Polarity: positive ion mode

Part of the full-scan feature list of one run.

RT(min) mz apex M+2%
11.46 158.961 6.2e1 -
11.50 478.256 6.3e2 -
11.54 487.208 6.7e1 -
11.55 520.298 1.2e3 -
11.56 335.240 1.5e2 -
11.63 537.261 2.3e2 -
11.64 353.249 2.5e2 -
11.64 579.237 7.1e1 -
11.74 337.256 8.6e1 -
11.81 279.219 8.6e1 -
12.16 454.259 1.8e2 -
12.20 496.301 7.2e2 7
12.29 522.315 2.7e2 -
12.56 522.316 1.6e2 -
12.72 139.990 6.7e1 -
13.01 337.254 1.1e2 -
13.29 337.253 6.3e1 -
13.68 447.218 9.7e1 -
13.69 311.242 3.1e2 -
13.69 505.215 1.5e2 -
13.69 539.151 8.7e1 -
13.70 465.231 1.2e2 -
13.71 447.223 1.0e2 -
13.81 139.990 8.5e1 -
13.82 184.984 6.5e1 -
13.89 143.962 6.0e1 -
14.11 143.962 7.1e1 -
14.20 279.222 9.1e1 -
14.25 733.386 1.5e2 -
14.25 711.411 8.2e1 -
14.25 549.372 7.5e1 -
14.26 531.365 1.6e2 -
14.26 711.403 8.6e1 -
14.32 143.961 6.9e1 -
14.34 599.362 6.0e1 -
14.46 100.512 7.5e1 -
14.67 256.254 6.4e1 -
14.70 637.253 7.0e1 -
14.71 141.984 5.8e1 -
14.80 465.230 9.2e1 -
14.82 143.963 7.3e1 -
14.88 447.222 9.5e1 -
14.88 505.220 9.5e1 -
14.89 447.226 8.1e1 -
14.96 465.228 6.5e1 -
15.04 243.879 1.0e2 -
15.05 243.877 1.0e2 -
15.11 112.520 9.9e1 -
15.11 115.969 7.1e1 -
15.12 182.963 6.4e1 -
15.13 100.512 2.4e2 -
15.13 111.524 1.7e2 -
15.14 141.984 1.2e2 -
15.14 100.015 6.1e1 -
15.15 184.983 1.3e2 -
15.15 186.979 6.1e1 -
15.18 541.164 5.8e1 -
15.19 143.962 1.3e2 -
15.20 111.018 8.2e2 -
15.22 140.996 1.0e2 -
15.22 113.018 1.0e2 -
15.22 515.316 5.9e1 -
15.23 139.989 2.3e2 -
15.24 112.017 4.6e2 -
15.25 313.257 7.7e1 -
15.26 313.263 7.2e1 -
15.31 186.978 6.3e1 -
15.31 471.296 5.7e1 -
15.34 507.233 1.7e2 -
15.35 559.092 5.7e1 -
15.36 593.227 1.5e2 -
15.36 145.956 6.0e1 -
15.39 427.274 6.8e1 -
15.42 507.230 1.5e2 -
15.47 140.997 7.8e1 -
15.47 620.555 5.7e1 -
15.47 243.879 7.0e1 -
15.48 383.254 7.3e1 -
15.49 550.489 5.7e1 -
15.56 101.075 6.6e1 -
15.57 552.503 6.4e1 -
15.63 592.528 5.9e1 -
15.69 622.572 6.6e1 -
15.71 566.511 6.9e1 -
15.71 608.560 5.8e1 -
15.73 184.982 8.5e1 -
15.75 554.519 6.9e1 -
15.75 606.546 5.9e1 -
15.75 564.501 6.7e1 -
15.80 590.521 6.9e1 -
15.81 550.495 6.3e1 -
15.81 576.504 5.7e1 -
15.82 552.508 7.9e1 -
15.82 578.516 7.6e1 -
15.83 608.551 6.1e1 -
15.84 184.985 7.0e1 -
15.87 620.553 6.1e1 -
15.88 632.560 5.9e1 -
15.89 592.535 7.8e1 -
15.89 580.526 6.6e1 -
15.89 618.547 6.2e1 -
15.91 590.513 6.6e1 -
15.91 622.581 5.8e1 -
15.91 636.584 6.2e1 -
15.92 485.308 7.1e1 -
15.92 564.504 7.1e1 -
15.92 648.581 6.0e1 -
15.93 604.533 7.6e1 -
15.93 596.562 5.8e1 -
15.95 397.273 5.7e1 -
15.97 441.285 7.5e1 -
15.97 620.565 6.7e1 -
15.97 568.531 6.7e1 -
16.01 618.549 5.8e1 -
16.02 284.283 1.3e2 -
16.02 578.516 6.9e1 -
16.02 648.590 6.4e1 -
16.02 552.501 6.7e1 -
16.02 540.512 5.7e1 -
16.03 580.526 7.4e1 -
16.03 632.558 7.2e1 -
16.03 620.559 6.9e1 -
16.03 538.493 5.9e1 -
16.04 606.539 7.1e1 -
16.05 568.527 6.1e1 -
16.06 397.265 7.6e1 -
16.07 608.559 7.0e1 -
16.07 582.548 6.1e1 -
16.07 590.520 6.0e1 -
16.08 310.294 4.6e2 -
16.08 624.584 6.6e1 -
16.08 618.537 6.3e1 -
16.08 636.583 5.9e1 -
16.08 662.594 5.8e1 -
16.08 566.520 7.7e1 -
16.08 552.505 7.2e1 -
16.12 592.532 7.9e1 -
16.12 620.552 6.9e1 -
16.13 604.529 6.9e1 -
16.13 564.499 6.9e1 -
16.14 564.507 6.9e1 -
16.14 582.540 6.2e1 -
16.15 648.579 6.2e1 -
16.16 538.482 5.7e1 -
16.19 592.525 8.7e1 -
16.19 608.557 7.4e1 -
16.19 618.546 7.5e1 -
16.20 550.489 6.2e1 -
16.21 648.594 5.6e1 -
16.22 580.539 7.2e1 -
16.22 636.580 6.0e1 -
16.23 336.309 1.7e2 -
16.23 580.533 7.6e1 -
16.24 566.524 7.2e1 -
16.24 632.553 5.9e1 -
16.28 578.516 8.1e1 -
16.29 594.549 8.5e1 -
16.29 634.586 6.2e1 -
16.29 578.523 6.0e1 -
16.29 604.537 5.9e1 -
16.30 608.562 7.5e1 -
16.30 552.513 6.6e1 -
16.30 624.586 6.1e1 -
16.30 648.588 5.8e1 -
16.31 636.591 6.1e1 -
16.34 564.503 6.0e1 -
16.35 594.539 8.1e1 -
16.40 576.500 6.0e1 -
16.41 620.561 7.6e1 -
16.41 592.527 7.0e1 -
16.41 552.509 6.6e1 -
16.42 590.519 6.5e1 -
16.42 618.541 6.1e1 -
16.42 568.531 5.9e1 -
16.42 648.579 5.7e1 -
16.43 144.984 7.4e1 -
16.45 566.512 6.6e1 -
16.46 660.585 5.9e1 -
16.47 636.584 6.1e1 -
16.47 632.556 5.8e1 -
16.48 604.534 5.8e1 -
16.50 101.074 1.4e2 -
16.50 622.572 7.8e1 -
16.50 582.543 6.0e1 -
16.50 648.592 5.7e1 -
16.53 566.520 7.6e1 -
16.54 538.490 5.7e1 -
16.57 594.542 8.7e1 -
16.58 610.569 6.0e1 -
16.59 552.507 5.9e1 -
16.61 618.535 6.0e1 -
16.62 650.588 6.0e1 -
16.62 660.576 5.9e1 -
16.62 624.590 5.8e1 -
16.63 622.577 6.0e1 -
16.63 636.583 5.8e1 90
16.64 622.563 6.8e1 -
16.65 608.548 6.9e1 -
16.65 634.570 5.8e1 -
16.69 580.534 6.9e1 -
